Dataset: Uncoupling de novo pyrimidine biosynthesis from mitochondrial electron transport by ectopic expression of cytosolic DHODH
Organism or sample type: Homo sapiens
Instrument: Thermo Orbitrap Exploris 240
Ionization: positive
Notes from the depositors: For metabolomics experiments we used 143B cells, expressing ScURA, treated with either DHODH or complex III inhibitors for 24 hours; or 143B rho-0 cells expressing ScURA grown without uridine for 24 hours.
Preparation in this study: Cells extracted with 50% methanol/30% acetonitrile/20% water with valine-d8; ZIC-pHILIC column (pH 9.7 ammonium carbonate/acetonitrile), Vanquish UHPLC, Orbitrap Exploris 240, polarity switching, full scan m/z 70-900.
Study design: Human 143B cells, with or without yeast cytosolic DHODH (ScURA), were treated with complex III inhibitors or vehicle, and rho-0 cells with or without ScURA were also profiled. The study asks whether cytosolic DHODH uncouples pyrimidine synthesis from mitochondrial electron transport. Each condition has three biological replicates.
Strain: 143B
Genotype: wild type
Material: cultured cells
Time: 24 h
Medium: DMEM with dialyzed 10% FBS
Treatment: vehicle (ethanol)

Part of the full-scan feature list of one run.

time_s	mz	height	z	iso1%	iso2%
1010	235.966	2.8e5	-	-	-
1010	290.944	7.8e4	-	-	-
1011	393.920	1.0e5	-	-	-
1011	376.893	7.8e4	-	-	-
1012	528.899	5.5e5	-	-	-
1012	157.988	1.1e5	-	-	-
1012	285.200	9.5e4	-	-	-
1013	398.875	1.4e5	-	-	-
1013	550.869	8.9e4	-	-	-
1014	315.942	1.6e5	-	-	-
1014	409.853	8.9e4	-	-	-
1014	392.915	8.4e4	-	-	-
1015	550.881	7.9e5	-	-	-
1015	115.964	1.1e5	-	-	-
1015	606.801	9.3e4	-	-	-
1016	299.258	1.3e5	-	-	-
1017	264.899	5.6e5	-	-	-
1017	128.954	5.2e5	-	-	-
1017	146.165	3.7e5	-	-	-
1017	462.845	2.9e5	-	-	-
1017	286.881	2.8e5	-	-	-
1017	269.211	1.3e5	-	-	-
1018	213.098	8.5e5	-	-	-
1018	284.197	6.2e5	-	-	-
1020	148.097	1.5e5	-	-	-
1021	257.948	1.4e5	-	-	-
1021	214.099	9.5e4	-	-	-
1022	239.139	9.7e5	1	12	-
1022	273.955	7.9e4	-	-	-
1024	277.927	9.1e4	-	-	-
1024	412.864	7.9e4	-	-	-
1025	151.096	5.3e5	-	-	-
1025	302.976	8.9e4	-	-	-
1027	271.227	3.0e5	-	-	-
1027	158.986	7.7e4	-	-	-
1028	255.945	1.5e5	-	-	-
1028	227.201	1.4e5	-	-	-
1028	212.089	9.1e4	-	-	-
1028	139.018	7.8e4	-	-	-
1028	176.967	7.1e4	-	-	-
1029	195.123	9.4e5	-	-	-
1029	239.149	6.5e5	-	-	-
1029	284.170	3.3e5	-	-	-
1029	178.107	2.1e5	-	-	-
1029	240.144	1.6e5	-	-	-
1029	196.118	1.2e5	-	-	-
1029	123.040	1.1e5	-	-	-
1030	196.080	8.9e4	-	-	-
1031	255.232	9.5e4	-	-	-
1034	97.991	1.4e5	-	-	-
1035	212.090	8.1e4	-	-	-
1036	841.785	1.8e5	-	-	-
1036	240.144	1.2e5	-	-	-
1036	428.276	9.9e4	-	-	-
1036	294.865	9.3e4	-	-	-
1036	777.186	6.8e4	-	-	-
1038	841.869	2.4e5	-	-	-
1038	777.110	1.2e5	-	-	-
1038	841.618	1.2e5	3	208	-
1039	842.035	1.3e5	-	-	-
1039	777.032	1.1e5	-	-	-
1039	842.119	1.1e5	-	-	-
1039	289.237	8.3e4	-	-	-
1040	841.701	2.0e5	2	55	-
1041	166.107	1.2e5	-	-	-
1041	212.090	6.9e4	-	-	-
1042	104.071	8.1e5	-	-	-
1042	156.991	1.5e5	-	-	-
1044	217.107	9.2e4	-	-	-
1046	100.039	1.1e5	-	-	-
1047	352.306	2.4e5	-	-	-
1047	240.144	1.2e5	-	-	-
1048	410.041	1.2e5	-	-	-
1050	179.091	1.2e5	-	-	-
1051	220.133	2.9e5	-	-	-
1051	234.185	1.6e5	-	-	-
1052	234.918	5.9e5	-	-	-
1052	316.188	1.3e5	-	-	-
1052	484.827	7.1e4	-	-	-
1054	161.096	1.1e5	-	-	-
1054	293.222	7.4e4	-	-	-
1055	287.222	8.0e4	-	-	-
1055	269.248	7.8e4	-	-	-
1056	308.280	2.0e5	-	-	-
1056	223.118	2.0e5	-	-	-
1057	240.144	1.5e5	-	-	-
1057	288.253	8.0e4	-	-	-
1058	199.169	1.8e5	-	-	-
1058	304.248	1.6e5	-	-	-
1058	462.845	1.6e5	-	-	-
1058	253.191	7.4e4	-	-	-
1058	332.280	7.0e4	-	-	-
1059	146.165	4.3e5	-	-	-
1059	331.002	1.0e5	-	-	-
1060	228.196	3.1e5	-	-	-
1060	197.129	1.4e5	-	-	-
1060	259.190	8.3e4	-	-	-
1061	223.180	1.7e5	-	-	-
1061	388.227	1.3e5	1	38	-
1061	316.285	1.1e5	-	-	-
